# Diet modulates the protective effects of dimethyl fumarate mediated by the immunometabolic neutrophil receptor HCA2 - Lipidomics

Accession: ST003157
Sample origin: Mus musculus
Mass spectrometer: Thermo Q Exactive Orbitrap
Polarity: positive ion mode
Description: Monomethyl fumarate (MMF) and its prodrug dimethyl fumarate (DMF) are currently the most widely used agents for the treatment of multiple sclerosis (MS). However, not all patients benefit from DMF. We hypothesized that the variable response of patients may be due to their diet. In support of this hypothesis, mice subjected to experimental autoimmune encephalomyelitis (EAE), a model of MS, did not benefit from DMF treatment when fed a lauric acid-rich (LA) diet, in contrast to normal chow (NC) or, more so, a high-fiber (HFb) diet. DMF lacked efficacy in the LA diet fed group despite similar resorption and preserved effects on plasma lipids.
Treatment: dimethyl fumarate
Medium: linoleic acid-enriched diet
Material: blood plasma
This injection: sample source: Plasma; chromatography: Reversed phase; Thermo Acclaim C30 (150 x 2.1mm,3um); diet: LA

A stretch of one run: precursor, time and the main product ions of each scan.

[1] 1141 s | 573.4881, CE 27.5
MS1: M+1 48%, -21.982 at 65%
peak_mz, rel. int.
91.9505, 999
81.0702, 745
123.1176, 460
107.0867, 343
95.0860, 321
552.1795, 320
239.1021, 304
123.9325, 281

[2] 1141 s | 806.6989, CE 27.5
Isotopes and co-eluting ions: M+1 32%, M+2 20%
peak_mz, rel. int.
184.0744, 999
91.9513, 513
630.5267, 222
479.2902, 220
91.8988, 212
76.0254, 204
57.0675, 200
60.0811, 188
60.0561, 165

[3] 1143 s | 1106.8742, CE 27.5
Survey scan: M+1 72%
peak_mz, rel. int.
184.0739, 999
91.9523, 89
86.0965, 51
125.0003, 39
886.0876, 23
568.0485, 21

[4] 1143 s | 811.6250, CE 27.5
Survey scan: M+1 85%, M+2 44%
peak_mz, rel. int.
184.0735, 999
91.9523, 476
614.8658, 127
384.8026, 119
369.8034, 112
155.8103, 111
148.0385, 103

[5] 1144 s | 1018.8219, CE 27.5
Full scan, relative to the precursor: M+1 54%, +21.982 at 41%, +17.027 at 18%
peak_mz, rel. int.
282.2795, 999
91.9536, 249
310.3118, 169
795.2775, 93
396.2625, 88
255.0119, 81
78.0691, 75
230.0117, 72

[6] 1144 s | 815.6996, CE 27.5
peak_mz, rel. int.
184.0740, 999
91.9507, 272
791.0117, 61
186.1281, 60
622.6359, 57
318.7058, 53
214.0389, 49

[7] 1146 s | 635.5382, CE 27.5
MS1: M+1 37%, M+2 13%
peak_mz, rel. int.
91.9510, 999
267.1939, 602
621.4756, 299
383.1393, 286
215.1405, 279
172.8510, 273
172.0707, 272
225.0636, 264
78.9069, 263
246.9305, 241

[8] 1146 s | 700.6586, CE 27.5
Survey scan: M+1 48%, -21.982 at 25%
peak_mz, rel. int.
700.6606, 999
91.9526, 319
395.2814, 154
431.8979, 145
221.2607, 144
218.2174, 141
298.1700, 140
170.8087, 133
272.1759, 131
210.8871, 130
58.0210, 114
53.0187, 106

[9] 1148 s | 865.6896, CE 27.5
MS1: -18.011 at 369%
peak_mz, rel. int.
865.6939, 999
91.9517, 500
469.3135, 146
160.8577, 100

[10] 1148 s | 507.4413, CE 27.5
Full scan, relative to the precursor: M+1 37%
peak_mz, rel. int.
91.9539, 999
81.0701, 751
57.0703, 619
83.0858, 589
109.1017, 583
95.0860, 579
91.9476, 572
69.0703, 488
507.4422, 467
71.0857, 432
67.0544, 424
85.1016, 371
247.1291, 328
100.0356, 302
59.0602, 290

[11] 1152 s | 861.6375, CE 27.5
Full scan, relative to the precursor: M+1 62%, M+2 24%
peak_mz, rel. int.
91.9516, 999
184.0749, 446
581.7321, 283
740.5230, 269
600.6277, 264
92.9278, 224

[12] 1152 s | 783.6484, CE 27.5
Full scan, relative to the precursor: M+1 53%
peak_mz, rel. int.
783.6448, 999
184.0742, 687
91.9533, 372
764.4290, 194
529.4212, 181
146.1858, 177
278.7871, 170
431.9493, 159
624.0076, 156
204.8807, 147
313.2702, 146
55.9863, 123

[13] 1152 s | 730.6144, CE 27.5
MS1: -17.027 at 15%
peak_mz, rel. int.
91.9536, 999
198.0738, 410
391.7900, 378
339.8093, 364
309.1364, 346
193.0301, 314
119.9053, 312

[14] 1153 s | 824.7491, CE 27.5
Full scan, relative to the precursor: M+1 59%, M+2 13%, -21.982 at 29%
peak_mz, rel. int.
824.7527, 999
542.4950, 190
91.9499, 176
210.8876, 93

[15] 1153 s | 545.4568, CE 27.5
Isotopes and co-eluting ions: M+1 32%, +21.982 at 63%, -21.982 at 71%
peak_mz, rel. int.
91.9492, 999
91.9542, 640
83.0858, 570
304.2538, 569
124.9117, 458
98.9977, 437
62.9011, 405
98.9911, 399

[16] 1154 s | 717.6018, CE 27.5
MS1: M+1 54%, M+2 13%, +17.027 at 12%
peak_mz, rel. int.
717.6015, 999
91.9516, 732
517.4257, 384
495.4390, 330
467.4119, 268
489.3918, 228
183.1743, 175
439.3792, 169
429.3242, 143
200.7697, 129
208.1195, 126
647.0239, 125
111.0530, 113

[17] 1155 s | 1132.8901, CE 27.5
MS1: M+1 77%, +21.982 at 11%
peak_mz, rel. int.
184.0739, 999
86.0966, 99
91.9505, 51
1051.5337, 30
113.0462, 28
150.1004, 28
819.2994, 28
691.7805, 27
311.2964, 27

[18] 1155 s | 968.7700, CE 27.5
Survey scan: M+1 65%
peak_mz, rel. int.
91.9519, 999
282.2801, 651
184.0733, 361
72.9318, 204
178.8223, 204
161.1341, 203
244.1246, 197

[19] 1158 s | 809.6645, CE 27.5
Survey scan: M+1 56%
peak_mz, rel. int.
809.6595, 999
91.9535, 750
184.0740, 362
689.7221, 285
634.1251, 238
172.8942, 236
252.2909, 225
595.8280, 224
113.9980, 214
87.0374, 207

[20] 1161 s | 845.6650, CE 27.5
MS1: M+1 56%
peak_mz, rel. int.
845.6560, 999
91.9492, 696
91.9553, 447
689.6346, 271
495.4352, 242
727.4077, 231
140.0068, 225
238.8883, 199
142.1721, 192

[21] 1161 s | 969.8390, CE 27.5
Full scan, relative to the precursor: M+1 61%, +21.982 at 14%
peak_mz, rel. int.
184.0738, 999
86.0967, 53
91.9485, 46
91.9545, 37
282.2794, 32
125.0002, 26
432.2873, 21
729.5927, 21
665.6515, 20

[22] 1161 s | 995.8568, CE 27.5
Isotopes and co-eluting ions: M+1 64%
peak_mz, rel. int.
184.0741, 999
91.9521, 79
282.2815, 51
264.2687, 46
86.0968, 45
310.3114, 40
657.9609, 39
424.7183, 38
779.6678, 35
73.0112, 29
71.8883, 27

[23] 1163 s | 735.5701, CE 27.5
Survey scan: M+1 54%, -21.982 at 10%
peak_mz, rel. int.
367.2253, 999
735.5709, 443
91.9518, 191
156.0164, 49
343.2982, 43
169.7964, 41
51.9138, 40

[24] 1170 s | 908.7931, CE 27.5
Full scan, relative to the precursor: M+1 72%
peak_mz, rel. int.
109.1013, 999
91.9544, 920
71.0858, 807
91.9489, 758
95.0860, 729
411.3467, 652
81.0702, 622
183.1755, 526
521.4474, 523
76.0276, 522
405.3501, 516
418.9120, 516
132.9241, 508
198.1671, 498
439.3749, 489
280.8758, 486
545.8079, 459
871.5188, 453
263.0088, 427
182.1864, 415
67.0544, 404
122.0716, 383

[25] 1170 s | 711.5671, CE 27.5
peak_mz, rel. int.
343.2246, 999
711.5675, 490
91.9493, 365
91.9546, 266
611.9954, 207
294.8966, 150
58.0442, 139
114.1227, 134
85.0079, 123
62.9446, 117

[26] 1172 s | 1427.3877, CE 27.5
peak_mz, rel. int.
1292.6487, 999
280.9543, 995
243.1756, 961
903.0255, 946
198.1437, 926
291.6954, 877
375.7436, 871
294.0424, 869

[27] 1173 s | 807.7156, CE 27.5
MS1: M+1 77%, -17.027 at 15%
peak_mz, rel. int.
59.0609, 999
91.9514, 863
184.0749, 526
445.0531, 244
711.6446, 239
521.6517, 236
82.9455, 210
126.8501, 208
78.9273, 192
81.9978, 187
73.9884, 161

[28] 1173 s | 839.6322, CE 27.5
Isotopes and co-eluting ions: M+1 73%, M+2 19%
peak_mz, rel. int.
771.6494, 999
91.9514, 134
543.4371, 108
489.3914, 103
571.4692, 94
521.4559, 94
467.4092, 93
90.9770, 72
549.4919, 71
81.0702, 39
142.9091, 39
95.0861, 38
194.7774, 37
495.5295, 35
211.2075, 35
211.8957, 32

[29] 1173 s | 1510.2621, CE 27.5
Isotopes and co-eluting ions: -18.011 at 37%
peak_mz, rel. int.
1013.6588, 999
1037.3206, 987
672.5014, 966
859.1519, 868
137.9186, 819
111.7503, 781

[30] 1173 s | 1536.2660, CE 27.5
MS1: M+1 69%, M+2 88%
peak_mz, rel. int.
745.6334, 999
489.3970, 82
523.4705, 81
872.5543, 72
1189.9750, 64
118.4972, 57
218.6182, 54
210.7947, 52
127.7941, 51
221.6351, 51

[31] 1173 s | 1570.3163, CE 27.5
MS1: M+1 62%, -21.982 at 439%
peak_mz, rel. int.
847.6837, 999
821.6688, 759
771.6578, 354
589.0464, 347
813.7422, 305
383.2207, 250
211.0818, 183
130.0094, 161

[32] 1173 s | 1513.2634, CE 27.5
peak_mz, rel. int.
387.8566, 999
409.3233, 951
304.3705, 921
125.5336, 888

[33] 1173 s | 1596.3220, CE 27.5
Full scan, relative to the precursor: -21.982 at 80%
peak_mz, rel. int.
873.6984, 999
847.6852, 631
937.3869, 340
586.0211, 324
334.1118, 291
556.3019, 268
352.3486, 246
218.7896, 245
228.1303, 225
151.2061, 207
139.6251, 190
137.8171, 188
132.6674, 169

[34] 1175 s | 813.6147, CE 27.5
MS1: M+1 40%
peak_mz, rel. int.
745.6349, 999
184.0740, 631
91.9510, 151
517.4263, 137
495.4421, 134
489.3922, 119
545.4572, 108
90.9772, 99
467.4095, 96
523.4742, 89
95.0861, 70
461.3634, 63
183.1756, 53
439.3800, 51
71.0858, 33
434.7265, 33
274.1843, 31
202.8592, 30
57.0704, 29
83.0859, 29

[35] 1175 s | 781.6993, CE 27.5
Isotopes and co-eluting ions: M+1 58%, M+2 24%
peak_mz, rel. int.
91.9531, 999
59.0611, 893
91.9473, 510
514.8391, 319
465.4352, 289
198.0253, 250
60.0897, 220

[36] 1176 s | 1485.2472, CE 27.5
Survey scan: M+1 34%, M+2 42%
peak_mz, rel. int.
945.8815, 999
214.8044, 916
130.0300, 751

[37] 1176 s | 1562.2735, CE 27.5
peak_mz, rel. int.
771.6501, 999
745.6341, 617
1505.3434, 120
1279.6923, 100
586.7269, 82
489.3932, 80
586.4347, 79
294.1294, 78
554.9713, 73
304.9963, 69
190.9618, 62
124.7684, 50
139.4773, 44

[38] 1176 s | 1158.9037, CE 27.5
peak_mz, rel. int.
184.0740, 999
185.0777, 91
86.0967, 89
91.9532, 82
125.0006, 65
603.4572, 39
91.9480, 36

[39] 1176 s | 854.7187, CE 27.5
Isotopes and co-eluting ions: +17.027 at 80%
peak_mz, rel. int.
91.9486, 999
91.9545, 616
772.6439, 452
214.2471, 395
551.6822, 383
718.8683, 347
472.4330, 345
250.2584, 329
738.9932, 321

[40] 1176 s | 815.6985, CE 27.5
peak_mz, rel. int.
184.0740, 999
747.6440, 259
91.9483, 125
91.9543, 112
742.7794, 60
336.1826, 57
90.0585, 47
